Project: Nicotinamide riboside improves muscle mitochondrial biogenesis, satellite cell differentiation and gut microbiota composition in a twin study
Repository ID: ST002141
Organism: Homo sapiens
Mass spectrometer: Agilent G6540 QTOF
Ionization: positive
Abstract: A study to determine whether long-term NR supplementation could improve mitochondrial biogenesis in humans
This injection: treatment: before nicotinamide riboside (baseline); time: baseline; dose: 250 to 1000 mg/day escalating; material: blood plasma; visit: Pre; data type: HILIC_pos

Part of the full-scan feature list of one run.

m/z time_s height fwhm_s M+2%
288.088 329 5.2e2 15 -
316.320 329 4.7e2 5 -
381.340 329 4.6e2 6 -
195.074 329 1.1e3 4 -
256.175 329 5.6e2 9 -
163.060 329 5.3e2 9 -
429.055 329 4.7e2 5 -
272.236 329 4.6e2 4 -
266.175 330 9.4e2 11 -
145.098 330 8.4e2 6 -
237.169 330 6.2e2 15 -
658.508 330 5.2e2 3 -
244.081 330 4.1e2 5 -
221.026 331 1.7e3 12 -
140.068 331 1.6e3 11 -
413.084 331 1.4e3 12 -
424.363 331 1.3e3 16 -
295.212 331 5.5e2 21 -
265.023 331 4.3e2 6 -
168.123 331 9.6e2 12 -
394.165 331 5.0e2 21 -
210.160 331 4.3e2 11 -
408.179 331 3.9e2 7 -
407.335 331 3.8e2 19 -
105.042 332 1.3e3 4 -
391.102 332 1.3e3 10 -
56.049 332 9.4e2 18 -
502.198 332 7.1e2 10 -
457.163 332 5.9e2 7 -
407.078 332 5.4e2 4 -
196.126 332 4.9e2 5 -
90.935 332 4.8e2 12 -
412.087 332 4.6e2 7 -
141.066 332 1.8e3 4 -
161.092 332 1.8e3 3 -
82.945 332 5.6e2 8 -
336.312 332 4.7e2 11 -
170.129 332 3.7e2 5 -
250.177 333 5.7e2 4 -
223.155 334 5.3e2 12 -
702.536 334 4.0e2 10 -
450.318 334 6.1e2 3 -
143.081 335 1.6e3 4 -
432.119 335 5.2e2 3 -
109.075 335 5.1e2 12 -
171.186 335 4.5e2 7 -
195.184 335 4.1e2 7 -
142.097 335 7.0e2 12 -
145.076 335 5.5e2 30 -
305.961 335 4.9e2 4 -
187.057 335 4.6e2 7 -
242.221 335 4.1e2 5 -
441.998 336 1.7e3 2 -
545.031 336 1.6e3 2 -
148.004 336 1.6e3 3 -
463.978 336 1.2e3 2 -
203.102 336 5.3e2 4 -
422.011 336 5.2e2 2 -
123.055 336 4.3e2 10 -
316.982 337 1.9e3 4 -
199.179 337 3.8e2 6 -
571.460 337 4.7e2 13 -
244.191 337 4.5e2 9 -
151.096 338 2.1e3 132 -
382.379 338 1.6e3 6 -
436.341 338 5.9e2 4 -
266.222 338 4.0e2 8 -
130.159 338 2.0e3 89 -
80.947 338 5.8e2 12 -
237.172 338 4.9e2 2 -
212.175 338 4.7e2 16 -
156.113 338 4.3e2 20 -
145.099 339 5.3e2 4 -
559.518 340 4.8e2 3 -
413.265 340 1.9e3 3 -
199.130 340 1.9e3 5 -
90.977 340 1.8e3 4 -
294.940 340 1.7e3 4 -
140.068 340 1.4e3 3 -
144.063 340 1.3e3 3 -
362.926 340 1.2e3 2 -
430.913 340 1.2e3 2 -
173.079 340 1.2e3 5 -
361.019 340 9.5e2 4 -
250.177 340 9.1e2 5 -
203.054 340 9.0e2 2 -
339.038 340 9.0e2 2 -
251.183 340 5.5e2 11 -
311.314 340 4.2e2 7 -
181.169 340 3.7e2 6 -
158.964 341 1.8e3 4 -
157.170 341 1.4e3 12 -
216.923 341 5.2e2 4 -
133.982 341 5.1e2 6 -
217.154 341 4.8e2 2 -
277.089 342 1.2e3 2 -
428.337 342 4.9e2 9 -
189.123 342 1.3e3 2 -
90.055 342 1.1e3 3 -
317.056 342 1.0e3 12 -
628.501 342 3.9e2 3 -
350.326 343 1.2e3 68 -
460.109 343 5.3e2 7 -
384.345 343 4.9e2 4 -
784.526 343 7.9e2 5 -
409.372 343 5.2e2 10 -
276.195 343 4.2e2 4 -
142.097 344 4.7e2 7 -
90.935 344 4.2e2 26 -
708.503 344 3.9e2 13 -
56.049 345 1.3e3 5 -
129.102 345 7.8e2 6 -
312.325 345 6.4e2 23 -
316.321 345 5.5e2 19 -
114.055 345 5.2e2 15 -
243.206 345 4.0e2 4 -
210.162 345 3.8e2 4 -
212.146 345 7.2e2 10 -
339.038 345 6.9e2 9 -
206.003 345 5.3e2 4 -
237.168 345 5.0e2 5 -
333.300 345 4.4e2 14 -
361.023 345 4.4e2 7 -
157.133 345 4.3e2 7 -
453.397 345 4.1e2 13 -
209.137 345 3.8e2 12 -
160.096 345 3.8e2 15 -
383.395 346 7.2e2 4 -
145.098 346 4.3e2 7 -
148.097 346 8.8e2 5 -
226.159 346 8.8e2 3 -
136.048 347 1.6e3 2 -
114.065 347 9.2e2 3 -
249.156 347 8.8e2 2 -
364.340 347 8.5e2 37 -
176.041 347 6.9e2 2 -
794.523 347 4.0e2 2 -
159.114 348 7.4e2 2 -
111.091 348 4.5e2 29 -
513.420 348 6.2e2 13 -
251.186 348 5.0e2 7 -
381.339 349 3.8e2 13 -
383.400 349 7.7e2 3 -
365.344 349 5.6e2 10 -
276.196 350 7.3e2 6 -
203.104 350 5.8e2 11 -
223.154 350 5.4e2 18 -
272.233 350 5.3e2 3 -
256.176 350 5.3e2 15 -
322.285 350 5.2e2 9 -
145.075 350 4.1e2 6 -
127.086 350 3.8e2 4 -
180.088 351 8.0e2 7 -
428.386 351 7.0e2 7 -
155.081 351 6.7e2 4 -
162.123 351 5.2e2 4 -
469.392 351 4.9e2 9 -
227.153 351 4.8e2 6 -
184.144 351 4.7e2 7 -
210.158 351 4.6e2 5 -
143.154 351 4.0e2 14 -
86.060 351 1.7e3 2 -
427.388 351 1.2e3 2 -
752.502 351 6.7e2 3 -
406.103 351 6.2e2 3 -
378.323 351 4.4e2 12 -
125.070 351 4.2e2 6 -
141.066 351 4.1e2 2 -
211.105 352 1.6e3 2 -
198.160 352 1.0e3 7 -
199.132 352 8.9e2 2 -
311.314 352 5.9e2 4 -
244.189 352 5.8e2 5 -
114.056 352 5.7e2 10 -
237.171 352 5.0e2 6 -
212.175 352 5.0e2 3 -
395.356 353 7.5e2 21 -
527.433 353 7.1e2 24 -
439.385 353 6.1e2 7 -
155.084 353 4.1e2 4 -
138.059 353 7.0e2 8 -
707.492 353 6.4e2 6 -
272.231 353 4.6e2 2 -
80.948 353 3.9e2 6 -
198.087 354 2.0e3 2 -
570.458 354 1.5e3 49 -
115.086 354 5.2e2 16 -
425.364 354 4.0e2 10 -
174.123 354 3.8e2 4 -
203.064 354 6.5e2 14 -
246.145 354 5.8e2 2 -
483.412 354 5.6e2 5 -
266.225 354 5.0e2 2 -
234.221 354 4.5e2 9 -
141.103 354 4.0e2 4 -
540.446 355 1.0e3 20 -
188.103 355 8.8e2 2 -
101.035 355 5.6e2 3 -
251.182 355 5.3e2 7 -
309.226 355 4.7e2 15 -
